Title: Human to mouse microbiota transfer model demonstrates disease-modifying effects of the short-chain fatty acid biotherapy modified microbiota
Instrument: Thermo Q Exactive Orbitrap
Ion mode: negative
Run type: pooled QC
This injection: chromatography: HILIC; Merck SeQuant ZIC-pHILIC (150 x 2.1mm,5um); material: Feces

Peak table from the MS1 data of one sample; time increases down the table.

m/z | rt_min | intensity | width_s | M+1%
91.0398 | 14.66 | 4.6e4 | 7 | -
96.9644 | 14.67 | 2.6e5 | 16 | -
210.8420 | 14.67 | 2.0e5 | 23 | -
417.1801 | 14.67 | 5.1e4 | 6 | -
190.8789 | 14.69 | 1.2e5 | 29 | -
252.8313 | 14.70 | 9.9e4 | 30 | -
268.9011 | 14.70 | 7.3e4 | 14 | -
105.0190 | 14.70 | 6.9e4 | 37 | -
314.1357 | 14.70 | 6.7e4 | 17 | -
295.2276 | 14.70 | 6.5e4 | 58 | -
224.8545 | 14.70 | 6.0e4 | 10 | -
215.0238 | 14.70 | 5.2e4 | 9 | -
187.0608 | 14.70 | 5.0e4 | 6 | -
292.8226 | 14.70 | 4.9e4 | 7 | -
185.0930 | 14.70 | 4.4e4 | 9 | -
382.0997 | 14.72 | 2.8e5 | 18 | 17
194.8724 | 14.72 | 9.4e4 | 18 | -
330.1556 | 14.72 | 7.1e4 | 10 | -
232.8674 | 14.72 | 7.1e4 | 12 | -
250.8344 | 14.73 | 1.5e5 | 19 | -
150.9183 | 14.73 | 6.8e4 | 15 | -
401.8600 | 14.73 | 5.6e4 | 7 | -
245.0429 | 14.75 | 2.2e5 | 14 | -
134.9254 | 14.75 | 7.6e4 | 19 | -
327.0339 | 14.75 | 7.0e4 | 11 | -
237.1094 | 14.75 | 5.9e4 | 9 | -
92.9309 | 14.75 | 5.5e4 | 8 | -
298.8399 | 14.75 | 5.0e4 | 7 | -
124.0013 | 14.75 | 4.4e4 | 7 | -
119.9468 | 14.76 | 2.0e5 | 30 | -
187.0974 | 14.76 | 1.0e5 | 35 | -
248.8376 | 14.76 | 8.4e4 | 30 | -
343.9006 | 14.76 | 7.2e4 | 6 | -
188.9390 | 14.76 | 6.0e4 | 7 | -
256.8509 | 14.76 | 5.9e4 | 11 | -
198.9238 | 14.76 | 5.8e4 | 16 | -
258.8478 | 14.76 | 5.6e4 | 16 | -
301.9433 | 14.76 | 5.0e4 | 5 | -
269.0754 | 14.78 | 2.3e5 | 13 | -
174.9090 | 14.78 | 1.8e5 | 44 | -
277.9280 | 14.78 | 1.0e5 | 7 | -
279.9250 | 14.78 | 7.0e4 | 6 | -
341.9037 | 14.78 | 6.1e4 | 9 | -
191.0556 | 14.78 | 5.4e4 | 14 | -
143.0712 | 14.78 | 5.3e4 | 12 | -
256.1302 | 14.78 | 5.2e4 | 9 | -
134.8945 | 14.80 | 3.1e5 | 44 | -
321.1299 | 14.80 | 2.5e5 | 15 | -
219.9691 | 14.80 | 2.3e5 | 14 | -
161.0564 | 14.80 | 1.9e5 | 16 | -
198.8920 | 14.80 | 1.3e5 | 23 | -
206.0458 | 14.80 | 1.2e5 | 59 | -
202.0720 | 14.80 | 1.2e5 | 36 | -
200.8894 | 14.80 | 1.2e5 | 15 | -
180.9260 | 14.80 | 1.0e5 | 23 | -
146.9659 | 14.80 | 8.7e4 | 8 | -
261.9620 | 14.80 | 7.5e4 | 12 | -
101.9888 | 14.80 | 5.4e4 | 10 | -
96.9600 | 14.81 | 2.2e5 | 15 | -
283.9448 | 14.81 | 1.6e5 | 8 | -
221.9662 | 14.81 | 1.1e5 | 8 | -
244.1298 | 14.81 | 8.0e4 | 16 | -
240.8809 | 14.81 | 6.8e4 | 14 | -
89.0242 | 14.83 | 3.7e5 | 52 | -
136.8915 | 14.83 | 1.1e5 | 47 | -
410.9858 | 14.83 | 1.0e5 | 11 | -
285.9420 | 14.83 | 8.9e4 | 17 | -
474.9615 | 14.83 | 7.6e4 | 7 | -
145.9979 | 14.83 | 6.7e4 | 11 | -
176.9060 | 14.83 | 6.5e4 | 10 | -
383.8923 | 14.83 | 6.1e4 | 7 | -
395.0071 | 14.83 | 6.1e4 | 6 | -
140.0715 | 14.83 | 5.3e4 | 18 | -
160.9414 | 14.83 | 5.2e4 | 20 | -
265.0827 | 14.84 | 2.2e5 | 18 | -
227.9832 | 14.84 | 1.9e5 | 14 | -
112.9854 | 14.84 | 1.7e5 | 44 | -
259.9617 | 14.84 | 1.1e5 | 12 | -
263.9599 | 14.84 | 7.9e4 | 8 | -
116.0350 | 14.84 | 6.0e4 | 20 | -
146.0614 | 14.86 | 2.7e5 | 7 | -
274.1406 | 14.86 | 2.4e5 | 13 | -
597.3852 | 14.86 | 1.4e5 | 14 | 41
190.0508 | 14.86 | 1.1e5 | 55 | -
278.1275 | 14.86 | 1.1e5 | 13 | -
484.1135 | 14.86 | 8.9e4 | 7 | -
713.0768 | 14.86 | 8.1e4 | 7 | -
419.0003 | 14.86 | 8.0e4 | 6 | -
602.0036 | 14.86 | 8.0e4 | 8 | -
205.9900 | 14.86 | 6.9e4 | 12 | -
219.9784 | 14.86 | 6.4e4 | 11 | -
122.9068 | 14.86 | 5.9e4 | 9 | -
90.9740 | 14.86 | 5.7e4 | 8 | -
92.0652 | 14.86 | 5.4e4 | 32 | -
373.2244 | 14.86 | 5.3e4 | 6 | -
476.9591 | 14.86 | 4.7e4 | 7 | -
231.0230 | 14.87 | 1.7e5 | 12 | -
522.0623 | 14.87 | 1.2e5 | 8 | -
300.0486 | 14.87 | 1.1e5 | 12 | -
586.0317 | 14.87 | 7.7e4 | 10 | -
